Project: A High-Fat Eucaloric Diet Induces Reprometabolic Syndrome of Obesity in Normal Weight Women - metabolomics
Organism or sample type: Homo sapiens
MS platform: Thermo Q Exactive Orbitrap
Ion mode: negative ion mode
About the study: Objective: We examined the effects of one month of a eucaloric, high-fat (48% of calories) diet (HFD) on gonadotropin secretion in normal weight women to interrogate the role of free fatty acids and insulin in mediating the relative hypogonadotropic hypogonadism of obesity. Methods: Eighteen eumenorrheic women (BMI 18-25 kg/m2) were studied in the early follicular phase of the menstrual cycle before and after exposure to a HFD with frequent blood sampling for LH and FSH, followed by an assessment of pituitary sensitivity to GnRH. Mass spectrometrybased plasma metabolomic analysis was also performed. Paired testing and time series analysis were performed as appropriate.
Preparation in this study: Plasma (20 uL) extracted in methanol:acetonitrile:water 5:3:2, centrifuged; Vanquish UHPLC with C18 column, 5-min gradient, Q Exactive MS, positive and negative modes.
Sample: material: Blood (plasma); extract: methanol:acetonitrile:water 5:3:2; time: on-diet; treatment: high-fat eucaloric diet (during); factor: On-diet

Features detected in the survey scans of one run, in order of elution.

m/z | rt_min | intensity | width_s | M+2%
213.085 | 1.73 | 1.1e5 | 5 | -
169.086 | 1.73 | 1.1e5 | 2 | -
123.019 | 1.73 | 1.1e5 | 6 | -
96.959 | 1.73 | 7.6e4 | 3 | -
169.061 | 1.73 | 7.6e4 | 6 | -
219.077 | 1.73 | 6.0e4 | 2 | -
182.056 | 1.73 | 5.1e4 | 4 | -
325.000 | 1.73 | 4.8e4 | 2 | -
278.901 | 1.73 | 4.6e4 | 7 | -
214.939 | 1.73 | 4.6e4 | 7 | -
170.056 | 1.73 | 4.3e4 | 5 | -
124.039 | 1.73 | 4.3e4 | 5 | -
246.929 | 1.73 | 4.3e4 | 4 | -
187.097 | 1.73 | 4.1e4 | 6 | -
215.129 | 1.73 | 3.9e4 | 3 | -
194.936 | 1.73 | 3.6e4 | 3 | -
149.035 | 1.73 | 3.4e4 | 4 | -
268.912 | 1.73 | 3.4e4 | 4 | -
335.024 | 1.74 | 3.9e5 | 1 | -
287.044 | 1.74 | 3.4e5 | 2 | -
241.038 | 1.74 | 2.4e5 | 2 | -
262.621 | 1.74 | 1.2e5 | 2 | -
309.026 | 1.74 | 1.2e5 | 2 | -
541.266 | 1.74 | 1.1e5 | 1 | -
321.147 | 1.74 | 1.1e5 | 2 | -
293.052 | 1.74 | 1.0e5 | 2 | -
301.060 | 1.74 | 9.2e4 | 2 | -
211.134 | 1.74 | 9.0e4 | 2 | -
116.049 | 1.74 | 8.9e4 | 2 | -
315.182 | 1.74 | 7.4e4 | 1 | -
355.031 | 1.74 | 6.5e4 | 2 | -
164.071 | 1.74 | 6.1e4 | 3 | -
443.156 | 1.74 | 5.8e4 | 1 | -
281.031 | 1.74 | 5.0e4 | 1 | -
339.058 | 1.74 | 4.7e4 | 1 | -
181.072 | 1.74 | 2.6e4 | 3 | -
225.064 | 1.75 | 4.4e5 | 2 | -
121.064 | 1.75 | 3.8e5 | 1 | -
299.071 | 1.75 | 2.9e5 | 2 | -
243.160 | 1.75 | 2.2e5 | 2 | -
140.045 | 1.75 | 1.8e5 | 6 | -
539.250 | 1.75 | 1.5e5 | 1 | -
164.046 | 1.75 | 1.4e5 | 6 | -
349.168 | 1.75 | 1.3e5 | 1 | -
185.074 | 1.75 | 1.1e5 | 1 | -
151.050 | 1.75 | 1.1e5 | 5 | -
166.061 | 1.75 | 1.1e5 | 6 | -
227.129 | 1.75 | 8.6e4 | 3 | -
234.976 | 1.75 | 7.3e4 | 7 | -
135.019 | 1.75 | 6.2e4 | 5 | -
347.003 | 1.75 | 4.6e4 | 1 | -
204.080 | 1.75 | 4.6e4 | 1 | -
177.967 | 1.75 | 4.0e4 | 6 | -
69.016 | 1.75 | 3.5e4 | 4 | -
194.056 | 1.75 | 3.4e4 | 4 | -
177.041 | 1.75 | 3.1e4 | 3 | -
155.107 | 1.75 | 3.1e4 | 2 | -
130.050 | 1.75 | 3.0e4 | 6 | -
132.029 | 1.75 | 3.0e4 | 7 | -
132.019 | 1.75 | 2.8e4 | 3 | -
122.035 | 1.75 | 4.2e5 | 6 | -
95.024 | 1.75 | 3.8e5 | 6 | -
228.160 | 1.75 | 2.9e5 | 1 | -
211.024 | 1.75 | 2.5e5 | 1 | -
241.145 | 1.75 | 2.4e5 | 3 | -
171.047 | 1.75 | 2.3e5 | 4 | -
72.008 | 1.75 | 2.1e5 | 31 | -
121.039 | 1.75 | 2.1e5 | 5 | -
311.666 | 1.75 | 2.0e5 | 2 | -
127.050 | 1.75 | 1.7e5 | 8 | -
385.170 | 1.75 | 1.7e5 | 2 | -
247.045 | 1.75 | 1.5e5 | 1 | -
139.050 | 1.75 | 1.3e5 | 5 | -
119.024 | 1.75 | 1.1e5 | 5 | -
149.046 | 1.75 | 1.1e5 | 5 | -
98.035 | 1.75 | 1.1e5 | 6 | -
247.137 | 1.75 | 9.7e4 | 1 | -
138.030 | 1.75 | 9.7e4 | 6 | -
255.160 | 1.75 | 9.7e4 | 4 | -
183.102 | 1.75 | 8.2e4 | 3 | -
230.955 | 1.75 | 7.7e4 | 8 | -
150.030 | 1.75 | 7.2e4 | 6 | -
235.974 | 1.75 | 7.1e4 | 8 | -
137.046 | 1.75 | 6.9e4 | 5 | -
525.271 | 1.75 | 6.1e4 | 1 | -
509.240 | 1.75 | 5.8e4 | 1 | -
283.155 | 1.75 | 4.5e4 | 1 | -
156.004 | 1.75 | 4.4e4 | 8 | -
117.066 | 1.75 | 4.4e4 | 6 | -
303.163 | 1.75 | 4.3e4 | 1 | -
213.113 | 1.75 | 3.6e4 | 3 | -
250.906 | 1.75 | 2.7e4 | 4 | -
141.091 | 1.76 | 2.9e5 | 4 | -
383.154 | 1.76 | 2.7e5 | 2 | -
279.614 | 1.76 | 1.5e5 | 1 | -
141.127 | 1.76 | 1.4e5 | 1 | -
206.929 | 1.76 | 1.1e5 | 7 | -
241.092 | 1.76 | 9.2e4 | 8 | -
112.039 | 1.76 | 8.7e4 | 9 | -
110.043 | 1.76 | 8.2e4 | 12 | -
313.120 | 1.76 | 7.4e4 | 1 | -
259.028 | 1.76 | 7.2e4 | 1 | -
222.872 | 1.76 | 5.2e4 | 8 | -
221.958 | 1.76 | 4.6e4 | 6 | -
112.998 | 1.76 | 4.3e4 | 6 | -
168.077 | 1.76 | 4.3e4 | 6 | -
190.073 | 1.76 | 4.2e4 | 3 | -
274.917 | 1.76 | 4.2e4 | 6 | -
167.057 | 1.76 | 3.6e4 | 4 | -
142.061 | 1.76 | 3.0e4 | 4 | -
280.622 | 1.76 | 2.6e5 | 1 | -
159.113 | 1.76 | 1.5e5 | 8 | -
261.153 | 1.76 | 1.4e5 | 2 | -
210.913 | 1.76 | 1.2e5 | 7 | -
237.062 | 1.76 | 8.5e4 | 2 | -
163.967 | 1.76 | 7.9e4 | 9 | -
232.925 | 1.76 | 5.8e4 | 12 | -
253.145 | 1.76 | 4.2e4 | 4 | -
243.909 | 1.76 | 4.0e4 | 1 | -
229.054 | 1.77 | 1.3e5 | 1 | -
175.062 | 1.77 | 1.3e5 | 7 | -
240.161 | 1.77 | 1.0e5 | 3 | -
204.913 | 1.77 | 6.9e4 | 6 | -
81.044 | 1.77 | 5.9e4 | 8 | -
79.029 | 1.77 | 4.7e4 | 6 | -
197.118 | 1.77 | 4.5e4 | 4 | -
169.123 | 1.77 | 3.6e4 | 2 | -
216.089 | 1.77 | 3.1e4 | 3 | -
148.051 | 1.78 | 3.9e5 | 8 | -
413.201 | 1.78 | 2.6e5 | 2 | -
152.977 | 1.78 | 2.2e5 | 8 | -
511.292 | 1.78 | 1.6e5 | 2 | -
100.984 | 1.78 | 1.5e5 | 7 | -
131.081 | 1.78 | 1.5e5 | 8 | -
93.008 | 1.78 | 1.4e5 | 5 | -
174.954 | 1.78 | 1.3e5 | 8 | -
298.943 | 1.78 | 1.1e5 | 1 | -
104.024 | 1.78 | 1.1e5 | 7 | -
254.961 | 1.78 | 1.0e5 | 6 | -
111.055 | 1.78 | 1.0e5 | 9 | -
125.071 | 1.78 | 1.0e5 | 5 | -
133.040 | 1.78 | 8.9e4 | 7 | -
108.055 | 1.78 | 8.8e4 | 7 | -
135.055 | 1.78 | 8.6e4 | 10 | -
160.051 | 1.78 | 8.5e4 | 5 | -
177.077 | 1.78 | 8.3e4 | 7 | -
132.922 | 1.78 | 8.2e4 | 14 | -
134.071 | 1.78 | 7.8e4 | 6 | -
94.028 | 1.78 | 7.7e4 | 8 | -
113.071 | 1.78 | 7.6e4 | 5 | -
146.035 | 1.78 | 7.2e4 | 8 | -
67.029 | 1.78 | 6.7e4 | 6 | -
151.061 | 1.78 | 6.1e4 | 6 | -
141.066 | 1.78 | 5.7e4 | 9 | -
319.195 | 1.78 | 5.6e4 | 1 | -
202.073 | 1.78 | 5.5e4 | 4 | -
142.040 | 1.78 | 5.1e4 | 4 | -
92.032 | 1.78 | 5.0e4 | 8 | -
174.066 | 1.78 | 5.0e4 | 5 | -
192.077 | 1.78 | 4.9e4 | 4 | -
126.055 | 1.78 | 4.9e4 | 7 | -
161.082 | 1.78 | 4.7e4 | 5 | -
94.040 | 1.78 | 4.7e4 | 6 | -
117.045 | 1.78 | 4.4e4 | 2 | -
188.939 | 1.78 | 4.4e4 | 3 | -
119.060 | 1.78 | 4.3e4 | 4 | -
172.062 | 1.78 | 4.1e4 | 6 | -
189.058 | 1.78 | 3.9e4 | 5 | -
154.883 | 1.78 | 3.7e4 | 7 | -
191.093 | 1.78 | 3.5e4 | 3 | -
137.071 | 1.78 | 3.5e4 | 1 | -
153.066 | 1.78 | 3.4e4 | 7 | -
84.021 | 1.78 | 3.4e4 | 5 | -
139.061 | 1.78 | 3.2e4 | 2 | -
200.944 | 1.78 | 2.9e4 | 3 | -
228.932 | 1.78 | 2.9e4 | 3 | -
176.983 | 1.78 | 3.9e5 | 9 | -
199.133 | 1.78 | 2.8e5 | 5 | -
154.946 | 1.78 | 2.5e5 | 8 | -
244.908 | 1.78 | 2.3e5 | 1 | -
155.143 | 1.78 | 2.2e5 | 2 | -
246.905 | 1.78 | 2.1e5 | 1 | -
240.945 | 1.78 | 1.8e5 | 7 | -
167.019 | 1.78 | 1.8e5 | 4 | -
184.949 | 1.78 | 1.7e5 | 7 | -
465.250 | 1.78 | 1.6e5 | 2 | -
415.217 | 1.78 | 1.4e5 | 2 | -
194.940 | 1.78 | 1.3e5 | 5 | -
190.954 | 1.78 | 1.2e5 | 7 | -
257.176 | 1.78 | 1.2e5 | 4 | -
283.192 | 1.78 | 1.1e5 | 2 | -
275.169 | 1.78 | 1.1e5 | 2 | -
156.954 | 1.78 | 1.1e5 | 5 | -
253.057 | 1.78 | 8.3e4 | 3 | -
116.923 | 1.78 | 7.2e4 | 5 | -
251.096 | 1.78 | 6.7e4 | 1 | -
248.902 | 1.78 | 6.6e4 | 1 | -
235.046 | 1.78 | 6.4e4 | 3 | -
371.190 | 1.78 | 6.2e4 | 1 | -
509.276 | 1.78 | 5.9e4 | 2 | -
